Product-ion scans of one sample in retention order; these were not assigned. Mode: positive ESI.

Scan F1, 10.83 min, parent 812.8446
mz,intensity
135.1013,130
150.1290,999
184.0735,366
200.9583,123
208.0018,132
226.9493,378
227.9579,128
268.9390,176
270.9783,132
335.0788,125
336.9292,295
430.9176,200
472.9020,300
474.9452,196
625.5238,132
648.5692,162
751.5607,125
810.6081,213

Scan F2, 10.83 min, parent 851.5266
mz,intensity
158.9650,455
226.9527,999
265.9706,230
303.1349,172
336.9394,249
378.9122,286
420.8961,206
434.9024,194
443.9247,200
461.9033,163
602.8401,184
626.8286,175
647.5659,194
649.5933,203
671.8250,169
780.5601,172
792.7463,188
812.9734,166

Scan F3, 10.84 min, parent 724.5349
mz,intensity
158.9661,333
164.0071,783
226.9520,999
312.9676,277
327.2272,242
338.9699,298
390.2878,225
498.9045,260
540.4781,324
542.3251,255
559.5055,298
570.8749,255
664.4706,285
666.5068,238
681.4828,277
685.4478,575
686.4560,333
724.5333,571

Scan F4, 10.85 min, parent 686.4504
mz,intensity
203.1266,666
221.1110,525
226.9569,504
228.9626,585
270.9762,474
336.9275,545
347.9286,525
366.9203,595
430.9259,474
463.2003,565
482.9598,464
495.5938,565
550.9192,504
620.5463,525
683.5213,616
683.5522,474
684.4355,535
686.4467,999

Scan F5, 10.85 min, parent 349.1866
mz,intensity
123.0418,301
165.0908,411
205.8815,147
263.1608,235
267.0623,301
293.1763,272
349.1853,999

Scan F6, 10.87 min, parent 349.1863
mz,intensity
145.9686,246
246.1342,158
279.1452,123
289.1522,158
303.1797,138
349.1905,999

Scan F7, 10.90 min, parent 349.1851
mz,intensity
105.0681,273
213.0160,314
220.0676,216
273.1559,196
305.1202,227
309.1171,180
332.2288,293
333.2343,201
347.2533,144
349.1888,999

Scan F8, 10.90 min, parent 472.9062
mz,intensity
129.9919,238
130.9649,281
133.1031,195
135.0063,999
137.0560,199
148.0365,199
200.9550,554
208.9455,172
230.9333,195
244.8868,250
245.9032,254
312.8795,226
343.1673,168
345.1573,199
368.1757,226
427.8617,176
470.4112,226
471.3428,402

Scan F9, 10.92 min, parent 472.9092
mz,intensity
129.9905,562
130.9900,604
135.0054,999
158.9668,905
164.9323,479
172.1221,552
200.9510,978
201.9624,895
249.1627,416
253.1652,395
265.9609,458
287.9554,604
289.1386,541
312.8711,343
313.8871,333
330.8879,323
470.3939,406
471.3299,510

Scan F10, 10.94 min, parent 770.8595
mz,intensity
173.0765,108
175.1511,106
184.0767,174
226.9545,999
265.9674,332
294.9424,618
295.1390,118
295.3476,145
362.9316,968
366.9251,122
430.9225,572
461.2705,129
494.5589,129
566.8843,151
569.8007,172
756.5120,116
767.8307,116
768.6081,162

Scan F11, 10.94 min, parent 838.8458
mz,intensity
78.0123,147
90.9807,140
158.9630,172
200.9503,165
205.0827,155
226.9536,667
229.2277,142
361.2735,175
362.9294,859
363.9328,208
430.9164,999
431.9182,140
433.0354,140
494.5798,150
498.9035,307
587.8563,147
776.6071,185
835.7114,152

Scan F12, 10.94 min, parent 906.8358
mz,intensity
226.9518,693
239.9723,200
279.1917,200
326.0672,490
338.9809,230
362.9295,999
363.9285,200
366.0517,190
413.2389,206
430.9171,909
431.9071,200
431.9261,193
498.8999,366
569.8815,240
623.2610,200
703.4805,263
753.7994,193
903.7177,196

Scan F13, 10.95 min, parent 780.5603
mz,intensity
176.0662,350
226.9540,543
227.9489,512
243.9404,406
270.9753,425
350.2079,412
354.8976,368
392.2916,393
406.9477,437
437.0953,368
440.9692,400
447.3445,362
480.8147,362
517.9487,343
577.9007,362
597.4962,662
647.5648,999
721.4711,699

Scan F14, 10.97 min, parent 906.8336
mz,intensity
135.0031,191
158.9707,214
209.0865,175
216.9273,244
226.9587,475
294.9495,185
362.9308,626
430.9163,999
431.9202,198
432.9319,208
446.4400,267
498.9049,643
502.9445,218
566.8890,310
567.8793,185
643.5561,178
675.2960,208
772.5195,231

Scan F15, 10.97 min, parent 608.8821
mz,intensity
135.0006,225
158.9686,248
200.9551,999
205.0001,143
216.9258,143
226.9594,304
251.0890,196
253.2159,184
265.9578,146
270.9434,155
270.9756,175
282.3177,228
298.9257,187
310.3045,175
336.9319,219
410.9441,158
420.8716,137
606.4064,175

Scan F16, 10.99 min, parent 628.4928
mz,intensity
130.9626,36
158.9687,54
200.9558,101
216.9199,34
226.9566,78
258.2827,34
284.3129,34
302.8543,33
336.9540,33
352.8946,31
429.8771,38
560.3626,36
560.5078,999
561.5079,489
562.5121,131
562.7773,34
563.5164,66
626.6343,36

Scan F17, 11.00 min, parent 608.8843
mz,intensity
129.9897,130
135.0029,156
158.9692,243
179.0683,135
189.0166,140
197.0823,130
197.9802,143
200.9545,999
201.9536,133
202.9621,138
226.9506,355
257.0847,138
270.9794,202
296.3403,202
336.9382,238
421.1125,176
493.5402,135
579.2075,146

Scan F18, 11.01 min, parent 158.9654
mz,intensity
106.0680,559
115.0498,275
118.0643,541
131.0629,779
144.0800,486
145.0787,999
146.0816,504
156.0805,330
157.0966,605

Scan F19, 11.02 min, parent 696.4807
mz,intensity
198.9643,69
205.0827,78
207.1342,74
217.1163,74
218.9222,131
226.9524,203
227.9489,73
364.9369,72
430.9353,81
434.8969,81
449.0973,73
494.5621,87
560.5051,999
561.5120,514
562.5148,97
627.6261,80
664.9509,117
694.5093,70

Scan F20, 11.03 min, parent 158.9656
mz,intensity
104.0465,567
145.0782,999
146.0858,792

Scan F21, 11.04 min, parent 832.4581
mz,intensity
158.9736,182
184.0696,258
226.9524,999
227.9680,165
235.1381,176
294.9417,579
296.9436,159
311.0025,153
352.9039,165
362.9270,145
420.9002,162
420.9329,145
430.9090,167
430.9383,187
432.1951,156
560.5034,176
626.8734,167
688.2142,170

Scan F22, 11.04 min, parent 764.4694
mz,intensity
158.9662,263
184.0762,558
222.1124,235
226.9526,999
265.9771,190
338.1021,184
352.9049,225
354.8864,254
357.1394,193
362.9266,301
398.1710,178
420.8842,219
423.2307,178
495.5705,279
498.9090,212
560.5068,346
577.5515,178
697.5441,193

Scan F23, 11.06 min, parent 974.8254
mz,intensity
120.9908,195
158.9670,195
177.0712,203
183.0207,203
200.9535,199
217.0870,210
226.9564,474
362.9281,322
378.0165,199
430.9209,999
498.9100,565
499.9008,228
566.8922,319
634.8873,398
685.8823,214
702.8470,344
705.8527,217
796.5444,206

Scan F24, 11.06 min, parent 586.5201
mz,intensity
90.9731,241
129.9897,237
137.0560,258
150.1267,237
158.9643,686
174.9615,279
176.0662,207
183.0692,229
200.9599,292
226.9529,622
264.2726,216
267.9575,237
313.1647,212
314.9953,207
368.8786,279
455.3950,347
545.5649,245
586.5192,999

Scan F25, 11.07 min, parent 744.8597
mz,intensity
179.0976,239
200.9503,371
226.9550,775
270.9865,228
336.9342,257
362.9333,360
401.9414,485
404.9156,320
405.2392,206
472.9006,999
474.9434,206
494.5652,261
537.9403,341
561.5082,213
608.8934,268
609.8887,220
655.8474,213
679.2789,242

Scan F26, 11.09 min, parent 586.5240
mz,intensity
121.1046,132
138.0574,160
150.1312,197
158.9595,208
200.9537,326
216.9228,152
226.9532,487
279.1651,183
315.2320,129
338.1789,144
401.9606,180
473.0306,132
517.1926,135
526.8049,160
544.5427,146
581.7585,155
583.3004,163
586.5192,999

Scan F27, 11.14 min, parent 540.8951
mz,intensity
132.9882,139
135.0034,379
197.9830,139
200.9529,999
201.9539,156
202.9961,170
254.9099,156
268.3127,198
293.1729,139
334.8639,170
426.2536,167
441.2284,161
492.5594,153
495.5540,142
537.6143,142
538.6032,164
539.2705,147
539.3339,145

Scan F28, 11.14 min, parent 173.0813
mz,intensity
116.0639,614
128.1447,477
135.0990,385
145.0827,431
158.0935,376
159.0871,999
160.0990,449
162.1936,412

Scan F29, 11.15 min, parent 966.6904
mz,intensity
226.9530,999
228.9626,326
294.9476,252
362.9284,274
367.2101,235
420.8798,230
430.9134,339
489.4325,243
610.5918,282
624.8589,261
628.6206,356
634.8965,230
648.7922,265
692.8769,248
745.5005,252
831.8932,265
953.7098,265
966.6858,791

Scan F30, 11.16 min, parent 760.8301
mz,intensity
158.9632,309
179.0710,360
184.0780,502
226.9512,999
316.1868,309
352.8983,314
355.1263,350
430.9172,502
493.5756,314
494.5697,872
495.5717,563
558.8547,330
566.8887,467
578.8340,345
645.7946,350
690.5342,299
758.5815,299
758.6867,365

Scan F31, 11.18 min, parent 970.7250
mz,intensity
200.9596,427
226.9554,766
242.9264,521
566.9053,698
619.5329,390
628.6105,754
629.6148,679
646.6089,999
648.6249,584
702.8685,798
951.8116,396
952.7243,609
953.7475,659
962.8400,515
966.6762,434
966.7228,735
967.7241,452
970.7266,578

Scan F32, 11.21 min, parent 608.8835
mz,intensity
129.9919,188
134.0254,270
135.0022,325
158.9645,387
200.9558,999
201.9370,233
226.9560,578
265.9626,291
270.9771,222
283.2702,195
286.3130,188
314.2716,185
330.2475,178
333.9613,161
355.0851,178
380.9630,168
537.4050,161
564.6107,325

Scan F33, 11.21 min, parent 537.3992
mz,intensity
129.9878,564
130.9922,191
197.9774,191
200.9529,479
216.0473,199
225.9372,341
226.9559,313
246.0873,215
265.9609,414
267.0981,207
282.2795,199
369.2120,231
382.8727,272
440.9859,203
490.2915,195
494.5251,199
535.3160,207
537.4000,999

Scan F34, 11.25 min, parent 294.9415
mz,intensity
90.0736,54
90.9849,636
158.9660,999
186.2197,572
208.1121,427
228.0030,154
236.1156,481
293.1797,636

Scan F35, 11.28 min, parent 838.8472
mz,intensity
173.0789,380
175.1248,109
181.0766,119
226.9526,777
265.9674,195
294.9425,228
362.9294,706
364.9210,119
430.9193,999
431.9195,115
451.8895,133
498.9037,239
566.8972,130
592.8078,106
593.3118,158
671.5671,111
768.6052,111
776.5961,163

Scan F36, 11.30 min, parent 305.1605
mz,intensity
135.0990,147
212.2386,569
213.2418,209
249.1093,173
270.1119,147
276.1738,242
305.1582,999

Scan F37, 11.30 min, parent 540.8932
mz,intensity
129.9888,268
130.0055,158
132.9883,134
135.0047,193
158.9659,330
197.9733,129
200.9544,999
201.9568,126
226.9538,295
230.9364,150
247.1312,142
254.2811,177
265.9609,137
268.9684,155
270.9663,131
381.3127,158
455.2846,161
539.3306,158

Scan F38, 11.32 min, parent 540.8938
mz,intensity
129.9873,224
135.0061,125
137.0584,125
158.9684,180
184.0642,147
197.9753,248
200.9526,999
221.1288,135
226.9526,202
254.2811,137
268.9503,128
270.9729,130
316.1903,159
357.0304,152
394.4428,125
482.5288,226
494.5501,132
529.2653,142

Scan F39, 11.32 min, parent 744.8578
mz,intensity
184.0777,184
226.9548,559
252.1624,227
265.9745,440
336.9256,999
362.9336,267
401.9426,512
404.9176,746
406.9508,198
420.8839,195
458.9013,177
469.9324,371
470.9163,177
472.8987,544
474.9506,245
540.8892,462
605.9044,184
606.5741,206

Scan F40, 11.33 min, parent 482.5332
mz,intensity
123.0441,164
129.9874,147
140.9605,170
158.9806,174
189.0166,160
211.0422,174
226.2557,174
238.9098,147
254.2747,206
268.3062,190
279.1086,170
287.3141,170
289.8870,170
314.0741,170
374.8233,167
464.5329,282
466.5386,187
482.5332,999

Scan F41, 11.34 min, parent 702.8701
mz,intensity
135.1175,49
158.9671,145
184.0767,144
200.9512,50
226.9538,999
244.9273,46
276.9417,52
294.9414,158
303.1176,44
309.2956,43
339.2915,107
362.9312,235
363.2129,44
364.9369,46
391.2477,45
430.9169,58
517.8943,47
700.5004,48

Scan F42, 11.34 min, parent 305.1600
mz,intensity
212.2369,934
213.2394,450
290.1785,459
305.1607,999

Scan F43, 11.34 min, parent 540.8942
mz,intensity
135.0014,203
136.1140,145
145.9614,139
200.9532,999
200.9935,229
202.9961,142
227.9579,177
240.9197,174
254.2906,192
265.9706,168
270.3181,142
270.9762,151
405.3513,151
479.2668,145
507.8123,157
510.8531,139
512.2935,160
521.5888,177

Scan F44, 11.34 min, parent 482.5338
mz,intensity
156.1352,97
206.1672,86
213.2074,90
214.2549,93
220.9305,99
226.9555,93
227.2583,105
230.2478,122
254.2830,191
258.2784,181
281.1939,103
282.3331,105
347.2125,86
394.4073,111
441.3203,90
465.5284,107
480.5620,92
482.5346,999

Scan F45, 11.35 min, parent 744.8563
mz,intensity
158.9699,202
200.9562,268
226.9530,999
262.1803,227
265.9649,205
268.9714,189
294.9407,391
333.9468,199
336.9344,202
338.9662,176
401.9389,249
404.9189,261
407.9681,189
469.9230,274
472.9031,618
560.8998,195
606.5677,205
608.7932,205

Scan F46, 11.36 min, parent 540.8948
mz,intensity
97.1018,193
129.9869,239
132.9906,464
150.1263,200
158.9655,383
197.9690,208
200.9529,999
203.0698,193
214.0190,267
226.9523,514
254.2811,186
265.9683,408
266.2786,331
285.2966,197
302.3088,186
474.3300,197
508.3013,197
522.5236,289

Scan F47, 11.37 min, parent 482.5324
mz,intensity
112.1228,154
134.9967,110
140.9605,106
158.9688,168
163.0692,102
189.0147,96
226.2539,112
227.2613,152
238.2612,118
240.9166,110
254.2846,291
258.2757,114
287.3242,98
345.9305,100
366.4021,118
380.4233,100
464.5161,174
482.5330,999

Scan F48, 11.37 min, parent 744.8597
mz,intensity
158.9676,249
181.0873,269
184.0757,349
200.9523,859
226.9520,999
265.9638,425
270.9766,297
294.9360,273
336.9357,750
362.9236,285
401.9386,297
404.9150,257
470.9423,241
472.9056,417
543.9856,237
607.6251,293
618.5598,237
642.9251,265

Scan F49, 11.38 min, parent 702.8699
mz,intensity
158.9669,141
184.0750,153
185.0819,51
226.9541,999
227.9560,88
294.9418,140
295.0228,47
308.2919,45
314.2963,44
338.2741,77
339.2962,172
340.2946,56
362.9319,194
363.9464,82
364.2567,84
430.9168,89
469.1344,45
632.4216,52

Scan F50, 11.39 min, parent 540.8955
mz,intensity
104.9947,186
129.9877,174
132.9906,153
135.0037,419
150.1483,159
158.9654,386
197.9774,265
200.9536,999
226.9523,180
256.2716,209
265.9655,186
266.2862,177
267.2883,156
270.9852,168
284.2944,360
285.2976,153
403.1945,165
538.6121,189

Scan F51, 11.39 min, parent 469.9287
mz,intensity
122.0372,330
127.1104,415
129.9874,999
139.0742,347
141.1449,313
149.0237,398
158.9645,643
172.1273,364
198.2267,457
200.9530,423
207.1342,517
226.9478,339
226.9674,381
231.0362,474
249.1156,432
254.2906,339
262.8800,406
273.1460,356

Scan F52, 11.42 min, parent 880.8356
mz,intensity
129.9900,462
158.9632,387
176.1032,462
184.0750,394
200.9526,877
211.0913,408
217.0995,421
226.9535,598
265.9627,455
336.9308,530
362.9452,415
369.1463,489
430.9202,849
472.9073,999
475.9612,503
494.5683,652
746.5112,598
811.5967,686

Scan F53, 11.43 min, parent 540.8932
mz,intensity
123.1213,237
129.9910,453
135.0026,393
135.0643,281
136.0142,245
158.9712,305
197.9764,357
200.9540,999
201.9523,297
226.9488,357
231.9325,217
266.2816,217
270.2821,241
294.3190,245
336.9321,209
365.1688,213
522.5105,229
522.5400,385

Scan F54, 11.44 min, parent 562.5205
mz,intensity
129.9874,161
158.9669,158
176.0715,207
195.0675,158
200.9568,171
208.9685,204
221.1051,137
226.9523,655
229.9635,134
310.8867,165
320.2233,174
357.1493,186
386.1860,131
496.8263,192
559.3219,137
559.5001,134
560.3814,155
562.5242,999

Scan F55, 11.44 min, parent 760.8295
mz,intensity
132.9906,253
184.0738,980
185.0808,272
216.9210,612
226.9534,999
229.9635,262
265.9589,285
270.9772,520
352.8968,318
353.0516,281
362.9296,732
400.2308,281
404.9187,391
420.8936,295
472.8989,267
489.8949,285
589.3434,258
741.5281,295

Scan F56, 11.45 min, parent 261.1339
mz,intensity
120.0862,908
143.0689,472
202.1548,999
247.7511,381
248.1303,490
259.1407,836

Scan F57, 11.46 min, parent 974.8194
mz,intensity
158.9664,400
226.9500,999
227.9729,250
313.2352,258
362.9250,291
423.1857,270
430.9164,774
431.9229,237
498.9023,512
566.8970,387
567.8784,250
575.5301,237
628.6121,233
634.8840,366
647.6166,258
702.8616,570
770.8625,329
841.2818,233

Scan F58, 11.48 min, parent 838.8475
mz,intensity
174.0807,125
226.9528,936
294.9404,194
348.9911,126
362.9281,921
430.9187,999
432.9326,153
434.9094,121
498.9040,694
540.8986,115
566.8867,188
601.3277,106
634.8991,113
653.0675,141
653.5507,108
703.8501,106
707.8421,106
770.6122,106

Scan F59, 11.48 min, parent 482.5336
mz,intensity
128.1402,111
140.9570,106
158.9628,82
190.0249,107
209.9478,120
226.2556,85
233.1008,85
254.2861,380
258.2838,212
268.3094,103
286.3146,83
305.0333,80
352.8759,83
413.2730,85
414.2914,88
464.5258,143
465.5273,136
482.5333,999

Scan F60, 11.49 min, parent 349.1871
mz,intensity
285.5256,23
335.1408,181
349.1868,999

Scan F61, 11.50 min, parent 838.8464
mz,intensity
120.9711,88
158.9666,150
173.0817,103
226.9541,575
294.9449,153
310.9077,109
338.9443,100
362.9311,625
364.9369,88
430.9176,999
431.9238,121
498.9055,375
566.8988,223
633.0274,91
700.5909,92
784.5584,88
788.8622,88
836.6627,95

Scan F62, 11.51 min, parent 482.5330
mz,intensity
158.9655,58
172.1143,77
197.0795,63
210.9555,74
226.2544,65
230.0662,76
230.2476,57
254.2866,281
255.2882,110
258.2822,146
259.2876,60
282.3193,229
293.1729,68
350.9629,66
464.5197,171
465.5161,121
480.2083,63
482.5345,999

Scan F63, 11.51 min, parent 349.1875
mz,intensity
129.9965,165
149.9191,176
150.9908,151
179.0363,22
317.1642,118
347.1606,121
349.1865,999

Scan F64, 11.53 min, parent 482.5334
mz,intensity
140.9587,196
162.9371,129
183.9994,117
190.0166,102
226.2531,221
230.2477,117
232.0659,110
254.2857,475
255.2869,150
258.2801,282
282.3144,167
286.3209,96
305.1549,110
350.9644,90
464.5235,161
465.5299,450
480.5567,92
482.5328,999

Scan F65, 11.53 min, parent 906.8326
mz,intensity
135.0018,126
158.9630,183
226.9543,575
244.9335,132
294.9402,220
299.1425,109
362.7465,134
362.9249,602
364.9217,136
430.9182,999
498.9025,329
499.8963,113
566.8965,187
567.9123,134
634.8853,177
702.8718,124
772.5139,128
848.5245,117

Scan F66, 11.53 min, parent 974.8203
mz,intensity
158.9637,717
226.9540,717
272.9914,291
284.9978,291
294.9428,583
338.9626,335
352.9133,320
362.9315,951
430.9219,970
485.8771,296
498.9103,999
506.1722,263
566.8921,640
568.9184,311
634.8832,440
637.8234,272
771.8835,339
773.5652,301

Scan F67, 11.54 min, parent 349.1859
mz,intensity
281.1739,250
293.1014,218
347.2199,195
349.1882,999

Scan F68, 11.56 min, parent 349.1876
mz,intensity
150.1361,218
162.9396,105
175.0405,96
212.0177,157
263.2609,153
281.1972,188
310.1713,52
322.1243,188
349.1880,999

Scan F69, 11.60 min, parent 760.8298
mz,intensity
158.9674,372
184.0746,568
200.9570,431
218.9206,317
226.9527,999
239.1252,196
270.9841,349
276.3194,212
354.9126,196
385.9201,209
420.8900,401
427.2239,193
430.9140,225
459.9080,189
494.5756,209
495.5717,189
543.9252,202
611.8661,193

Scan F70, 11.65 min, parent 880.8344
mz,intensity
135.0064,218
175.0378,218
200.9585,214
217.1127,342
226.9527,999
336.9307,442
341.1720,204
379.2054,197
401.9449,283
404.9210,218
407.9158,218
430.9168,325
469.9193,536
472.8987,221
473.0393,211
474.9399,270
649.2941,197
792.9872,225

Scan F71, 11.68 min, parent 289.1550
mz,intensity
91.0547,780
107.9890,531
125.9932,702
150.9933,905
160.9919,905
169.1066,905
191.0688,874
194.9702,562
204.9858,687
247.1469,999
265.0415,827
276.1606,718
277.0410,656

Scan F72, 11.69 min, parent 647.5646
mz,intensity
200.9570,310
226.9536,773
235.0221,153
242.9280,409
265.9706,169
283.3244,187
296.3335,162
298.9016,160
311.0004,187
359.2601,171
371.1833,169
390.2681,202
441.0027,156
538.5821,165
546.6439,162
634.9467,162
645.5229,162
647.5641,999

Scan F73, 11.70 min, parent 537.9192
mz,intensity
127.0499,229
129.9883,651
135.0064,299
158.9667,453
198.9615,246
200.9550,999
221.1081,224
254.2875,233
265.9630,379
266.9713,299
298.9085,255
300.9075,211
312.0528,211
320.8646,242
384.1004,207
482.5340,238
507.3146,238
535.3302,418

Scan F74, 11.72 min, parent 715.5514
mz,intensity
129.9851,144
184.0776,104
216.9199,156
226.9540,162
227.9519,124
265.9677,250
308.9877,112
310.9077,118
362.9285,104
380.8737,118
401.0395,106
434.8845,110
465.1727,194
595.8693,104
647.5667,999
648.5674,707
649.5684,208
682.7950,104

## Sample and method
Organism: Homo sapiens
Instrument: maXis
Preparation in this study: Sputum extracted sequentially with ethyl acetate then methanol, dried and redissolved in methanol. Bruker maXis qTOF, water/acetonitrile gradient with 0.1% formic acid, 840 s run, positive ion data-dependent MS/MS.
Clinical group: cystic fibrosis
Method: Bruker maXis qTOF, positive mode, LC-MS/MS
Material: sputum
Extract: ethyl acetate then methanol
Dataset: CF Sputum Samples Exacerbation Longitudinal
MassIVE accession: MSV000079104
